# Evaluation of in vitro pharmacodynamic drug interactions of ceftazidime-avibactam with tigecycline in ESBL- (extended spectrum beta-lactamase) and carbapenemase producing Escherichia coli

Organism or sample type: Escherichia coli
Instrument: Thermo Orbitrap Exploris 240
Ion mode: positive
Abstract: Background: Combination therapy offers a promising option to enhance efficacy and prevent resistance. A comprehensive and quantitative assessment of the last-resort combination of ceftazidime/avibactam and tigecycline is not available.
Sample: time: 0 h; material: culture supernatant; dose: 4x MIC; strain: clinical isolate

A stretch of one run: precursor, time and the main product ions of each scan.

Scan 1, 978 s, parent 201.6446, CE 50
72.0807	100
84.0807	70
70.0647	46
137.9694	30
46.0193	30

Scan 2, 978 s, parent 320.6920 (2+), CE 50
84.0805	100
228.4177	83
110.0711	63
129.1021	23
86.0966	16
393.6277	15
178.1342	14
146.4890	12
141.0963	11

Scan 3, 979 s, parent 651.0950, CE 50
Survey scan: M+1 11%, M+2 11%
112.0506	100
288.0374	55
70.0653	46
394.0930	30
180.0196	30
306.7138	29
392.0309	28

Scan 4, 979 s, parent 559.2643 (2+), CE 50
228.4114	100
129.1016	16
183.1559	12
135.5566	11
266.3064	11
556.4099	11
168.1510	11
222.6789	10

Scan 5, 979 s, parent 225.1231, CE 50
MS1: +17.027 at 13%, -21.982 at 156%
84.0444	100
58.0650	66
86.0965	63
225.1260	53
111.0558	46

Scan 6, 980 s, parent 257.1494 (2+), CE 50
98.0963	100
228.4081	66
98.0601	18
84.0807	13
228.4394	12
70.0651	11
110.0716	7
261.5877	7
63.7834	6
239.2302	5

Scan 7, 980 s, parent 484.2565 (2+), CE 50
228.4321	100
228.3998	59
484.2590	45
187.1075	32
644.9611	25
550.3299	23
103.2833	21

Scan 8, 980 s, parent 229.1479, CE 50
70.0650	100
84.0806	7
86.0966	1

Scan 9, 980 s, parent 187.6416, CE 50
70.0651	100
84.0807	64
122.7121	39
111.3338	34
128.8111	33
148.5499	32
65.7405	31
44.1134	28
98.5786	27

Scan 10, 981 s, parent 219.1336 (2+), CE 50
228.4237	100
74.0599	47
60.0445	28
86.0964	23
72.0808	23
84.0805	18
136.0765	14
173.1302	10
236.9778	10
411.9311	9
59.4833	9
68.6171	9
290.3258	9
78.9319	8
72.2831	8
240.6366	8

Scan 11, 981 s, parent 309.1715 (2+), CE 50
228.4241	100
84.0805	75
129.1023	56
70.0651	28
602.7446	20
432.2187	17
102.0552	17
139.4802	16
99.2964	15
169.6461	15
598.0907	14
135.8353	14
523.2891	14
66.0517	13

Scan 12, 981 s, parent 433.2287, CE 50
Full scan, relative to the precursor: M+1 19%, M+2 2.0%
84.0808	100
363.7737	41
93.9840	40
399.4166	40
233.1242	38
126.8268	38

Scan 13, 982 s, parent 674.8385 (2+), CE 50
228.4091	100
674.8420	54
428.2628	32
447.0234	28
161.9570	27
868.4201	26
417.6184	26
181.6193	25
145.8102	24
241.0311	23
315.1613	23

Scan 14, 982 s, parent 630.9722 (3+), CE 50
228.4175	100
835.8643	30
450.9659	29
579.2650	26
865.5108	24
347.2617	24
212.4695	24
208.3015	23

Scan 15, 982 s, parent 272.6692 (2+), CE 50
70.0647	100
228.4307	84
228.3992	47
72.0809	42
60.0555	36
84.0807	34
134.3073	28
126.0288	22
75.1026	22
106.3071	21
90.1981	21
60.3490	20

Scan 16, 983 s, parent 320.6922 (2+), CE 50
110.0711	100
84.0805	94
228.4231	73
129.1023	21
178.1341	16
93.0444	16
80.2422	15
494.0725	14
218.9187	14
157.2344	14
510.1797	13
169.9263	13
263.0146	13
205.4517	13
86.0968	13
74.9086	12
80.4865	12

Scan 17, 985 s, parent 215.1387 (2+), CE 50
70.0650	100
215.1389	4
228.4206	4
132.0653	2
72.0805	2
239.5320	1
187.1242	1
98.0962	1
170.0967	1

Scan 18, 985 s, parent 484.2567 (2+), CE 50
228.4173	100
144.4753	12
463.7059	10
470.4182	10
102.7479	10
418.1301	9
164.6973	9

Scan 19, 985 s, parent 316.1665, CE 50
228.4239	100
70.0652	37
94.7321	18
117.2460	17
155.7473	17
72.0807	16
290.6663	16
97.7439	16
143.4623	15

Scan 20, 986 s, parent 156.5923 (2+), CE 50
110.0711	100
70.0650	34
228.4178	25
83.0602	19
175.1194	13
60.0558	11
93.0448	9
82.0525	9
116.0707	9
130.0976	6
95.0602	5
149.6272	4
111.0745	4
158.0927	4

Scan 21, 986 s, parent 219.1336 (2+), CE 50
74.0598	100
86.0959	66
228.4335	49
228.4014	45
72.0808	36
60.0443	34
56.0063	19
66.2781	16
173.1282	16
157.3508	15
82.8696	15
62.1904	15
56.3919	14
105.1573	14
401.0027	14
108.5520	13
98.7703	13

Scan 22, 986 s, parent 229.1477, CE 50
70.0650	100
84.0806	5

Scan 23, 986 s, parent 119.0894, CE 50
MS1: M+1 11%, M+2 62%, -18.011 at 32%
73.0843	100
87.5684	56
103.0550	54
58.4731	51
42.4635	50
82.2861	50
40.1673	49
57.6365	46

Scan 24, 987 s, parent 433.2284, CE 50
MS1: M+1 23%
228.4099	100
84.0807	14
61.4518	10
154.5823	10
53.8502	10
76.1048	10
176.2749	10
94.4309	9
71.8498	9
134.8860	9

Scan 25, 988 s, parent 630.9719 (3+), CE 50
228.4024	100
228.4349	78
438.4395	10
1175.3501	9
222.6435	9
154.2691	8
241.6705	8

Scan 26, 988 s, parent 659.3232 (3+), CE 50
228.4013	100
228.4332	88
1173.1309	37
165.8515	33
911.4668	33
1199.6078	33
1193.1183	32
1471.7646	30
1252.4153	29
251.7036	28
175.3717	28
160.3051	28

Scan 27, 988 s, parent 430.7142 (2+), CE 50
228.4132	100
186.0020	28
691.4637	26
228.3912	25
394.8964	24
194.0157	24

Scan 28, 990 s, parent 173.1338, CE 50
84.0806	100
70.0651	80
56.0493	44
50.0111	37

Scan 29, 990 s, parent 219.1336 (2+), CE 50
74.0599	100
228.4304	75
60.0444	54
86.0965	52
72.0809	48
228.3993	44
84.0807	38
132.1020	23
148.8425	22
358.7101	21
82.6502	19
167.9441	18
337.2589	18
54.0861	18
69.3905	18
91.7362	17
213.0213	16

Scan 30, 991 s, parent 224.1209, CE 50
84.0807	100
110.0710	59
136.0762	49
113.8448	32

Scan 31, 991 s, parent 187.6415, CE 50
84.0805	100
70.0652	44
133.2574	17

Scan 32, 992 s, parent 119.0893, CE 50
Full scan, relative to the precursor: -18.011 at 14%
73.0843	100
97.5387	97
55.2820	77

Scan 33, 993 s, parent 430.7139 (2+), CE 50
228.4048	100
228.4369	50
628.6852	8
312.3344	8
97.5056	8
327.9793	8
335.3873	7
111.9627	7

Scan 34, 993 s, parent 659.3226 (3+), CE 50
228.4306	100
911.4401	53
228.4009	51
261.6469	40
445.6967	33

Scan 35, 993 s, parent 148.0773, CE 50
85.0843	100
84.0445	73
134.0140	29
68.9333	29
56.0346	28

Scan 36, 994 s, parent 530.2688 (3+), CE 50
228.4099	100
228.4362	40
193.8955	33
180.0167	31

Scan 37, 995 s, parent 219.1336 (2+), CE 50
228.4059	100
86.0965	75
74.0599	62
60.0443	42
72.0806	33
228.4366	29
132.1017	24
56.0494	20
81.5878	18
74.6285	16
75.5444	16
155.8285	16
160.3193	16
290.4333	16

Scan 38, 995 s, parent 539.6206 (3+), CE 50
228.4122	100
1174.8453	36
1137.0433	25
553.1465	22

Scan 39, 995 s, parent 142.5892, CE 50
110.0710	100
84.0806	35
70.0651	29
83.0427	29

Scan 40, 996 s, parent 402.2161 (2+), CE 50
228.4112	100
129.1019	34
161.4545	16
147.9169	16
197.7312	15
223.1576	15
89.1080	15
94.5365	15
90.2075	14

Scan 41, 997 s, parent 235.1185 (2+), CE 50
235.1178	100
110.0709	85
228.4174	75
70.0649	17
82.0521	16
94.9796	15
210.9239	14
296.4005	14
75.7432	14
74.8169	13
85.2018	13
76.3624	12
75.0184	12
97.8263	11

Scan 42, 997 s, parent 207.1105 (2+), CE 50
110.0710	100
228.4171	68
84.0443	53
84.0807	26
130.0493	19
83.0601	16
135.5139	12
138.5954	11

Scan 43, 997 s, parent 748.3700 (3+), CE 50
228.4174	100
204.1703	8
1282.7605	7
302.3186	6

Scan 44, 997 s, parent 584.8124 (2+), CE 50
228.4170	100
1075.3796	21
167.1969	17

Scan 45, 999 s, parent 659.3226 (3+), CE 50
228.4030	100
228.4323	77
1133.0015	45
256.3584	45

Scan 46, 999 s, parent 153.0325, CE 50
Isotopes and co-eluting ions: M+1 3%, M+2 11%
70.9797	100
84.0114	74
112.0063	74
130.0168	61
102.0218	60
88.9900	52
47.0158	19
133.9326	19
82.9929	19
105.9485	17

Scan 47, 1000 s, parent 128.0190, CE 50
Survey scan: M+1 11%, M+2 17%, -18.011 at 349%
82.0649	100
55.0542	36
100.0757	29
86.9928	11

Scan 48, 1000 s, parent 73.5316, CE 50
56.0494	100
57.0336	42
56.0575	41
69.8693	13
66.3776	12
44.7810	10

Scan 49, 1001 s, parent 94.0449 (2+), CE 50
71.0289	100
62.0237	77
82.5368	18
73.5317	14
59.5210	9
71.5293	8
50.5157	8
53.0185	7
82.0137	7
67.0217	6
62.5242	5
94.0453	4
125.8904	4
59.6494	3

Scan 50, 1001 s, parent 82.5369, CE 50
57.2483	100
63.3423	96
41.8346	95

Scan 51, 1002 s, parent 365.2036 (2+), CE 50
228.4260	100
127.0868	25
331.4376	19
460.2885	18
116.4335	17
104.2917	16
92.6404	15

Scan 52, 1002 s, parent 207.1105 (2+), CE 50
228.4182	100
110.0712	55
84.0808	35
84.0443	33
379.4002	23
163.9718	22
152.0332	22
231.6497	21
68.9761	21
117.7052	21
57.9118	20
360.2938	20

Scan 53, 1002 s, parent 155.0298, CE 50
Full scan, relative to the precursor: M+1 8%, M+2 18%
84.0808	100
86.0965	88
97.1770	44
47.4102	43
71.7096	38

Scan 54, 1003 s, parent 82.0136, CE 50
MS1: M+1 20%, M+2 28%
41.2114	100
51.1789	98
48.1994	94
76.9799	91
46.5244	90

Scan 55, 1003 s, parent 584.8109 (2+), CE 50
228.4261	100
187.1062	37
584.8112	35
129.8967	34
129.5377	31
161.2990	31
1008.0588	28
182.6960	27

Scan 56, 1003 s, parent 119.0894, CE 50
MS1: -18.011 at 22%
73.0842	100
96.9381	65
88.9857	60
42.0023	56

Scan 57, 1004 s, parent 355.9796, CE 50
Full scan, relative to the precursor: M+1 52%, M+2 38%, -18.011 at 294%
228.4175	100
252.9147	13

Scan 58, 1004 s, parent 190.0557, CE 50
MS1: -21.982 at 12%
190.0564	100
97.0135	59
115.0233	40
143.0195	38
167.8945	33

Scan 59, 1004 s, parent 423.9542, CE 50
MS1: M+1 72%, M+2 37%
228.4102	100
172.1391	27
96.2701	25
60.6290	25
212.9584	24
190.0863	24
79.3057	23
79.2903	23
103.6680	23
106.8191	22

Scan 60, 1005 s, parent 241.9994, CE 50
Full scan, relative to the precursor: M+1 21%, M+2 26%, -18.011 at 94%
84.0809	100
225.1593	79
141.1020	47
86.0965	42
218.9832	38
85.0396	36
69.0700	32
